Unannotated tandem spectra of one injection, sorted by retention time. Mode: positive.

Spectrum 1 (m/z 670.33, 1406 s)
220.9985(24)
265.0052(33)
299.1044(42)
309.0847(26)
343.0723(67)
353.0663(18)
459.1973(100)
460.2148(19)
581.2808(36)
625.2770(41)

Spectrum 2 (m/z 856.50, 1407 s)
236.2063(4)
528.3643(100)
529.3809(27)
546.3069(72)
547.3197(21)
767.4578(6)
768.3947(3)
769.5815(2)

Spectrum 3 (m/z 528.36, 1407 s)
143.9745(49)
145.0557(3)
162.0102(12)
200.0373(36)
201.1689(2)
218.0164(7)
441.2906(44)
442.4226(16)
484.3519(100)
485.3776(27)

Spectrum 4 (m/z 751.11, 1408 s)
552.3018(20)
625.1611(57)
626.2359(100)
627.3560(4)
655.4368(7)
656.2950(7)
671.2526(32)
692.2244(4)
707.0648(96)
708.1370(6)

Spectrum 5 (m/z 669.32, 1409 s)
221.0863(28)
265.1874(37)
299.0754(59)
309.0877(24)
343.1487(93)
353.1415(32)
371.2714(20)
459.3591(100)
581.2512(37)
625.3954(48)

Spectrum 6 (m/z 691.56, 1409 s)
481.3459(2)
549.4474(100)
550.4305(34)
647.5670(2)
672.1713(2)
673.3223(16)
674.3288(3)

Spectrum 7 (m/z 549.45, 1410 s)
211.2183(6)
219.0963(20)
221.0980(9)
237.1512(100)
238.9342(38)
247.1313(9)
251.1331(4)
265.1738(24)
297.1882(6)
475.3611(11)

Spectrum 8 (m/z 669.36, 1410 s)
221.0734(27)
265.0913(28)
299.0682(62)
309.1218(35)
343.1639(82)
353.0229(19)
415.2203(14)
459.2480(100)
581.3326(39)
625.4362(48)

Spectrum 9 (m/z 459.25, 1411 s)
132.9184(61)
177.0345(100)
220.9678(43)
265.0610(27)
309.2294(24)
327.2989(24)
353.0945(24)
371.2369(49)
415.1627(71)
441.0460(14)

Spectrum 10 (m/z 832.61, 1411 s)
236.1103(14)
503.5913(14)
504.3895(97)
505.3626(24)
522.3677(100)
523.3822(23)
528.3478(88)
529.3922(26)
546.3076(50)
547.4164(18)

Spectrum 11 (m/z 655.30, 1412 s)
221.0722(29)
265.1039(18)
285.1114(39)
309.1243(22)
329.1203(68)
353.1826(20)
459.2117(100)
567.2472(34)
596.2546(26)
611.2923(36)

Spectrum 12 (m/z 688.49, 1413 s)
265.0926(3)
299.1035(4)
343.1354(6)
344.1796(3)
459.2296(7)
460.2557(6)
626.3176(3)
669.3480(69)
670.3328(100)
671.3817(21)

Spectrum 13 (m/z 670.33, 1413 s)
265.0471(40)
299.0598(64)
309.0702(27)
343.0300(74)
344.1793(30)
353.0649(27)
459.1834(100)
460.2354(43)
625.2318(33)
626.4169(30)

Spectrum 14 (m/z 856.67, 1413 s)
236.1985(5)
528.3697(100)
529.3649(26)
546.3204(76)
547.4278(21)
768.4855(6)
769.5640(2)

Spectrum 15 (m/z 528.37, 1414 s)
143.9726(46)
144.9754(2)
162.1301(9)
200.0713(34)
201.0174(4)
218.1216(11)
441.2594(38)
442.3553(9)
484.3435(100)
485.3981(31)

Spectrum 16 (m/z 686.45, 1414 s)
265.1241(3)
299.0927(4)
309.0699(3)
343.1202(8)
353.0757(2)
459.2630(10)
581.2585(3)
625.3221(4)
669.2739(100)
670.2883(21)

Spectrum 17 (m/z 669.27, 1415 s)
221.0564(23)
265.0363(30)
299.1672(47)
309.1308(20)
343.0432(56)
353.0638(18)
371.2532(14)
459.1736(100)
581.2847(46)
625.3687(40)

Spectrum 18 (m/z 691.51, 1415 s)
481.3571(3)
549.4410(100)
550.4307(30)
593.3408(2)
647.6456(4)
672.2903(46)
673.3609(15)
674.4420(3)

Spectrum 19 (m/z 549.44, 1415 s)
163.1939(11)
219.1561(41)
237.2014(100)
238.1922(10)
239.2150(31)
265.1272(12)
293.1931(21)
294.9531(9)
475.4761(42)
476.5637(16)

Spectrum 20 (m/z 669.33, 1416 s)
221.1294(33)
264.9980(37)
299.1357(60)
309.1793(33)
343.0507(73)
353.0751(24)
397.1509(16)
459.2980(100)
581.3762(44)
625.2360(51)

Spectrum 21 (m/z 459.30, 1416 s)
133.0028(64)
175.0103(22)
177.0055(100)
220.9952(51)
265.0993(35)
309.0406(15)
327.2535(30)
353.1243(47)
371.2412(98)
415.2273(96)

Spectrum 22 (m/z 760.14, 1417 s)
236.1987(29)
454.3718(42)
456.4300(47)
472.3492(23)
474.3689(41)
480.3781(24)
498.3840(23)
504.3549(84)
522.3374(100)
523.4128(28)

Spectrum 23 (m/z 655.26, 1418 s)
221.1356(25)
265.0590(32)
285.1253(40)
309.1245(29)
329.0630(67)
353.1005(22)
459.1889(100)
523.3640(17)
567.1409(30)
611.3795(40)

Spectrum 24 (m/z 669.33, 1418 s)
221.1411(25)
265.1014(39)
299.1808(61)
309.1762(34)
343.1387(80)
353.1157(25)
415.3211(21)
459.2253(100)
581.2411(58)
625.3596(68)

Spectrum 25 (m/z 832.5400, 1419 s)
502.3323(43)
503.3207(30)
504.3555(100)
520.3661(44)
521.5027(31)
522.3865(95)
528.3290(95)
529.3368(42)
546.3639(73)
547.3534(28)

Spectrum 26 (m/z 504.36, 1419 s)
143.9878(100)
144.9760(7)
162.1035(14)
200.1502(36)
218.0542(11)
417.3611(22)
418.3327(5)
459.2867(18)
460.2935(79)
461.3312(16)

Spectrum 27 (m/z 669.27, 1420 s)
221.0549(34)
265.0399(38)
299.1311(54)
309.1180(31)
343.1171(100)
353.1883(23)
459.2670(99)
537.2852(23)
581.3658(41)
625.3205(44)

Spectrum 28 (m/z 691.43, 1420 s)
344.0251(3)
462.2611(2)
481.3289(2)
549.3796(100)
550.4835(28)
647.5094(3)
672.2644(95)
673.2927(14)
674.3104(3)

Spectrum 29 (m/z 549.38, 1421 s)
211.1195(6)
219.1928(14)
220.1724(9)
221.1623(6)
237.2025(100)
239.1772(26)
251.2001(6)
265.2682(19)
292.9990(11)
475.4412(21)

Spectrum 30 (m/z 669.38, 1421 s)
221.1276(26)
265.1302(36)
299.0925(54)
309.1690(33)
343.1498(80)
353.1713(21)
415.2090(20)
459.2491(100)
581.3142(43)
625.3829(57)

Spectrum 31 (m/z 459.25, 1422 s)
133.0384(57)
176.9409(78)
239.0334(14)
264.9615(34)
309.2366(25)
327.2476(18)
353.1811(34)
371.2379(100)
415.1670(63)
441.2005(20)

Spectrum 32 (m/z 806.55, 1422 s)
476.3450(52)
477.4353(38)
478.3785(99)
494.3671(55)
495.3996(38)
496.3389(97)
504.3589(37)
528.3757(100)
529.3838(45)
546.3450(60)

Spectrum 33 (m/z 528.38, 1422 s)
143.9945(61)
162.0146(19)
184.9876(4)
200.1493(25)
441.3498(44)
442.3753(31)
458.0917(4)
484.3867(100)
485.3221(42)
508.8195(4)

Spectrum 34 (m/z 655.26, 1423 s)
221.1176(20)
265.0640(37)
285.1133(50)
309.1028(30)
329.0402(60)
371.2560(19)
459.2925(100)
523.3577(11)
567.3242(28)
611.2419(48)

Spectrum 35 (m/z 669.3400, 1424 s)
221.0975(30)
265.0536(35)
299.1422(60)
309.0671(36)
343.1739(78)
353.1605(24)
415.2463(21)
459.1757(100)
581.3281(45)
625.2664(55)

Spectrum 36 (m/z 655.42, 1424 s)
221.1276(27)
265.0958(33)
285.1633(51)
309.1493(27)
329.1190(57)
371.2083(16)
415.2789(17)
459.1982(100)
567.3651(47)
611.4135(47)

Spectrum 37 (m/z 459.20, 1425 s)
133.0646(77)
177.0434(87)
221.0864(56)
265.1400(51)
283.0699(37)
309.2077(45)
353.2186(34)
371.1975(96)
415.1965(100)
423.8908(40)

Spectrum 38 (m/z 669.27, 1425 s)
221.0726(23)
265.1330(39)
299.1405(53)
309.0875(29)
343.0698(80)
353.1732(20)
459.2092(100)
537.3337(15)
581.2936(32)
625.3515(27)

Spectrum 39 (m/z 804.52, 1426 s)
236.1791(17)
476.3045(100)
477.3002(26)
494.3276(93)
495.2922(24)
502.3093(14)
528.3784(77)
529.4339(21)
546.3294(48)
547.2894(14)

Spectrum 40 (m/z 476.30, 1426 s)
144.0044(100)
145.0775(3)
162.0363(12)
200.1051(21)
201.1134(2)
218.1313(5)
389.3100(16)
390.3916(3)
432.4113(53)
433.5041(13)

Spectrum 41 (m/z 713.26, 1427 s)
221.0256(9)
264.9552(11)
309.1710(12)
343.1276(8)
353.2191(16)
397.1484(7)
415.1739(16)
459.1538(9)
503.3199(100)
625.3947(6)

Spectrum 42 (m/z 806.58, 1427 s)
476.3364(84)
477.3336(75)
478.3352(89)
494.3401(97)
495.3622(77)
496.3672(87)
528.3116(100)
529.3558(81)
546.3493(60)
547.3228(51)

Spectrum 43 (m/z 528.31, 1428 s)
143.9989(60)
162.1260(8)
200.0272(41)
201.0711(9)
218.1355(9)
441.2668(35)
442.2863(13)
450.4632(6)
484.3260(100)
485.3760(57)

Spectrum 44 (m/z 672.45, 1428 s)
265.0019(3)
285.0540(4)
309.0974(3)
329.0990(6)
353.1843(2)
459.2124(11)
567.3498(4)
611.3180(4)
655.2528(100)
656.3066(18)

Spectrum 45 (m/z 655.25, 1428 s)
220.9724(31)
265.1189(40)
285.1153(38)
309.1995(35)
329.0864(80)
353.1014(16)
415.1326(15)
459.2726(100)
567.2275(37)
611.3436(52)

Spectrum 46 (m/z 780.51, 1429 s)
236.1006(22)
476.3007(91)
477.3271(22)
478.3521(10)
494.3353(78)
495.3338(19)
504.3546(100)
505.3721(24)
522.2973(88)
523.3287(21)

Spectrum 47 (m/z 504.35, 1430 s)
144.0704(100)
162.1250(16)
200.0691(30)
203.1655(3)
217.9779(5)
224.9284(5)
417.3288(28)
418.3118(3)
460.4162(87)
461.3650(17)

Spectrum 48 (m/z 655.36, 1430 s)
221.0984(23)
265.0089(32)
285.0647(43)
309.1051(29)
329.1188(63)
353.2101(22)
371.2398(15)
459.1653(100)
567.2629(41)
611.2480(47)

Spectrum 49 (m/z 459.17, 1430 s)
133.0656(84)
177.1237(100)
220.9592(28)
239.1624(23)
265.0417(38)
309.2523(40)
353.1502(26)
371.2251(37)
415.2483(41)
441.1071(17)

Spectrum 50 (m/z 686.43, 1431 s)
265.1786(3)
299.1025(5)
309.2065(3)
343.0768(6)
353.0610(3)
459.2679(11)
581.3210(4)
625.3105(3)
669.2866(100)
670.3882(16)

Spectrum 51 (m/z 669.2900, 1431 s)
221.0845(18)
255.2132(11)
265.1238(19)
299.1629(53)
309.1224(21)
343.1024(52)
353.0646(15)
459.2939(100)
581.2592(30)
625.3862(32)

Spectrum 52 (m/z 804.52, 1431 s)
236.1049(19)
476.3271(100)
477.3044(22)
494.3565(94)
495.3632(20)
502.3311(7)
528.3297(78)
529.3365(23)
546.3499(49)
547.4105(15)

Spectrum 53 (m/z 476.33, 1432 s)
144.0445(100)
162.0928(12)
199.0998(3)
200.1601(31)
218.1810(6)
241.1928(3)
389.1862(16)
390.0731(5)
432.3326(77)
433.4183(18)

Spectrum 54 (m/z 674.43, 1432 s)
265.1080(3)
285.1445(3)
309.1360(3)
329.1063(6)
459.2448(7)
460.2676(3)
567.3267(2)
655.3176(100)
656.2977(56)
657.3798(11)

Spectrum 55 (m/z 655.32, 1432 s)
221.0051(26)
265.2041(38)
285.2072(50)
286.2923(30)
309.2238(28)
329.2328(46)
371.1592(25)
459.2335(100)
460.1750(68)
612.4755(58)

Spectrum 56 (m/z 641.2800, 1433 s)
221.0852(23)
265.0719(29)
271.1713(37)
309.1628(37)
314.9980(54)
353.1158(25)
371.1632(14)
459.2654(100)
553.2029(32)
597.3711(50)

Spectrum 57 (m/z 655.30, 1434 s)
221.1319(25)
265.1503(32)
285.0493(45)
309.1130(27)
329.1111(47)
353.2481(19)
435.3428(15)
459.3049(100)
567.3227(31)
611.1782(29)

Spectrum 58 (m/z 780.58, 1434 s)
236.1007(20)
476.3012(83)
477.3269(25)
478.3058(11)
494.3504(69)
495.3621(21)
504.3033(98)
505.3892(26)
522.3541(100)
523.3682(22)

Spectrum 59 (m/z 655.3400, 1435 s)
221.0361(32)
265.0946(38)
285.1129(55)
309.1010(29)
329.1623(66)
353.0928(21)
415.1894(16)
459.2119(100)
567.3943(37)
611.3230(54)

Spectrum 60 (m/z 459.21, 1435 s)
133.0415(98)
177.1298(100)
220.9439(33)
265.1026(35)
327.0689(29)
352.9655(27)
371.2728(57)
385.9208(28)
415.3557(34)
424.0885(23)

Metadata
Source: Ostreococcus marinus
Mass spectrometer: LTQ XL
Preparation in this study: Total lipid extracts of phytoplankton cultures analysed by LC-MS on an LTQ XL in positive ion mode.
Sample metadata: method: LTQ XL, positive mode; extract: total lipid extract
Data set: Eukaryotic marine phytoplankton cultures total lipid extracts positive mode
Accession: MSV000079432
